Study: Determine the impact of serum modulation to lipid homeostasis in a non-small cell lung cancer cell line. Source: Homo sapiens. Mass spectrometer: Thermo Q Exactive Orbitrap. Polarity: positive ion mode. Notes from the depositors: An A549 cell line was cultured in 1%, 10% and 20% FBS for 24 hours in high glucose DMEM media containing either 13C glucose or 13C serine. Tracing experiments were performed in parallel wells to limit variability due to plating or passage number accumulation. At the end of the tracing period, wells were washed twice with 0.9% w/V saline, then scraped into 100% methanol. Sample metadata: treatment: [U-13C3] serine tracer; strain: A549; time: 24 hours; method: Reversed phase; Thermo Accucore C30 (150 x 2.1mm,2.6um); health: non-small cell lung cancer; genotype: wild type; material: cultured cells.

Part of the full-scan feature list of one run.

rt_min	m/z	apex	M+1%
2.31	385.219	2.2e5	-
2.31	453.245	2.2e5	-
2.31	409.162	2.2e5	-
2.31	227.128	1.9e5	-
2.31	411.235	1.8e5	-
2.31	467.261	1.8e5	-
2.31	365.136	1.8e5	-
2.31	420.222	1.6e5	-
2.31	349.198	1.6e5	-
2.31	460.253	1.5e5	-
2.31	455.261	1.4e5	-
2.31	221.117	1.2e5	-
2.31	356.206	1.2e5	-
2.31	518.296	1.1e5	-
2.31	384.170	1.1e5	-
2.31	459.199	1.1e5	-
2.31	433.183	1.1e5	-
2.32	344.206	3.0e5	-
2.32	313.104	2.4e5	-
2.32	285.169	2.0e5	-
2.32	241.143	1.7e5	-
2.32	488.285	1.7e5	-
2.32	474.269	1.5e5	-
2.32	478.264	1.4e5	-
2.32	425.251	1.4e5	-
2.32	467.204	1.2e5	-
2.32	405.224	1.1e5	-
2.33	483.256	3.0e5	-
2.33	380.227	1.8e5	-
2.33	493.240	1.5e5	-
2.33	381.225	1.4e5	-
2.33	515.282	1.1e5	-
2.33	385.126	1.1e5	-
2.33	235.133	9.9e4	-
2.34	300.180	2.8e5	-
2.34	427.173	2.3e5	-
2.34	323.183	2.2e5	-
2.34	497.235	2.1e5	-
2.34	322.186	1.8e5	-
2.34	393.224	1.6e5	-
2.34	555.277	1.3e5	-
2.34	490.264	1.3e5	-
2.34	435.235	1.2e5	-
2.34	281.078	1.1e5	-
2.34	229.143	1.1e5	-
2.35	341.136	5.2e5	-
2.35	374.217	4.3e5	-
2.35	401.157	3.7e5	-
2.35	330.191	3.6e5	-
2.35	367.209	3.4e5	-
2.35	341.194	2.6e5	-
2.35	250.177	2.4e5	-
2.35	343.115	2.3e5	-
2.35	311.125	2.1e5	-
2.35	255.159	2.0e5	-
2.35	257.138	1.8e5	-
2.35	414.248	1.7e5	-
2.35	315.180	1.5e5	-
2.35	301.164	1.5e5	-
2.35	391.209	1.5e5	-
2.35	417.188	1.2e5	-
2.35	307.094	1.1e5	-
2.35	287.149	1.1e5	-
2.35	323.089	9.3e4	-
2.36	441.245	3.0e5	-
2.36	323.125	2.3e5	-
2.36	469.183	2.2e5	-
2.36	425.157	2.1e5	-
2.36	297.110	1.8e5	-
2.36	283.094	1.8e5	-
2.36	471.256	1.8e5	-
2.36	328.211	1.7e5	-
2.36	408.222	1.3e5	-
2.36	615.403	1.3e5	-
2.36	351.214	1.3e5	-
2.36	285.109	1.2e5	-
2.36	265.143	8.4e4	-
2.37	339.120	7.0e5	-
2.37	413.157	3.6e5	-
2.37	465.245	2.1e5	-
2.37	351.120	1.7e5	-
2.37	283.153	1.7e5	-
2.37	499.287	1.3e5	-
2.37	342.160	1.2e5	-
2.37	399.236	1.2e5	-
2.37	237.148	1.1e5	-
2.37	259.154	1.1e5	-
2.37	347.183	1.0e5	-
2.37	433.263	9.5e4	-
2.37	562.322	9.3e4	-
2.38	353.136	3.7e5	-
2.38	327.120	3.6e5	-
2.38	395.146	2.6e5	-
2.38	297.169	1.9e5	-
2.38	337.199	1.6e5	-
2.38	539.282	1.6e5	-
2.38	422.238	1.4e5	-
2.38	223.133	1.4e5	-
2.38	485.214	1.2e5	-
2.38	363.214	9.6e4	-
2.38	407.146	9.3e4	-
2.39	397.219	3.5e5	-
2.39	358.222	3.5e5	-
2.39	434.238	2.6e5	-
2.39	355.151	2.3e5	-
2.39	455.168	1.4e5	-
2.39	281.175	1.3e5	-
2.39	494.296	1.1e5	-
2.39	283.190	9.8e4	-
2.39	423.141	9.8e4	-
2.39	546.327	9.5e4	-
2.39	289.164	9.1e4	-
2.39	436.254	3.5e5	-
2.39	371.146	3.2e5	-
2.39	372.238	2.1e5	-
2.39	211.133	1.5e5	-
2.39	329.194	1.5e5	-
2.39	504.280	1.3e5	-
2.39	355.210	1.3e5	-
2.39	511.230	1.3e5	-
2.39	287.185	9.3e4	-
2.39	421.162	8.9e4	-
2.39	339.216	8.7e4	-
2.40	506.296	1.9e5	-
2.40	548.306	1.1e5	-
2.41	418.243	4.4e5	-
2.41	385.162	3.8e5	-
2.41	295.190	1.3e5	-
2.41	274.201	9.9e4	-
2.41	393.167	9.3e4	-
2.41	345.191	9.3e4	-
2.42	397.162	5.1e5	-
2.42	415.173	4.4e5	-
2.42	450.269	3.0e5	-
2.42	453.188	2.5e5	-
2.42	411.178	2.2e5	-
2.42	430.243	2.1e5	-
2.42	369.167	1.8e5	-
2.42	499.230	1.5e5	-
2.42	473.178	1.4e5	-
2.42	369.226	1.2e5	-
2.42	442.192	9.2e4	-
2.43	320.206	5.9e5	-
2.43	432.259	4.9e5	-
2.43	416.264	3.0e5	-
2.43	290.196	2.7e5	-
2.43	439.173	2.4e5	-
2.43	311.183	2.0e5	-
2.43	343.151	1.5e5	-
2.43	329.136	1.3e5	-
2.43	342.227	1.3e5	-
2.43	502.301	1.2e5	-
2.43	269.138	1.2e5	-
2.43	387.177	1.1e5	-
2.43	352.233	8.9e4	-
2.44	316.212	2.4e5	-
2.44	490.301	2.3e5	-
2.44	315.120	2.2e5	-
2.44	330.227	1.9e5	-
2.44	299.185	1.6e5	-
2.44	443.204	1.4e5	-
2.44	408.259	1.4e5	-
2.44	272.185	1.1e5	-
2.44	509.214	9.3e4	-
2.45	367.151	3.4e5	-
2.45	363.220	2.7e5	-
2.45	471.199	2.6e5	-
2.45	379.151	2.0e5	-
2.45	407.183	9.3e4	-
2.45	465.188	8.5e4	-
2.46	455.204	2.6e5	-
2.46	373.162	2.4e5	-
2.46	457.219	1.2e5	-
2.46	451.173	1.0e5	-
2.46	322.222	8.8e4	-
2.46	365.172	8.4e4	-
2.46	225.148	8.3e4	-
2.46	477.289	8.2e4	-
2.47	360.238	4.9e5	14
2.47	413.121	3.0e5	-
2.47	378.248	2.7e5	-
2.47	350.217	2.6e5	-
2.47	446.274	2.3e5	-
2.47	318.227	1.7e5	-
2.47	325.140	1.6e5	-
2.47	267.159	1.6e5	-
2.47	483.199	1.4e5	-
2.47	550.322	1.3e5	-
2.47	395.183	1.2e5	-
2.47	564.339	8.7e4	-
2.47	407.247	8.2e4	-
2.48	457.183	3.3e5	-
2.48	381.167	3.1e5	-
2.48	394.243	2.7e5	-
2.48	228.196	2.5e5	-
2.48	304.212	2.5e5	-
2.48	348.238	2.2e5	-
2.48	429.188	1.8e5	-
2.48	337.141	1.5e5	-
2.48	269.175	1.3e5	-
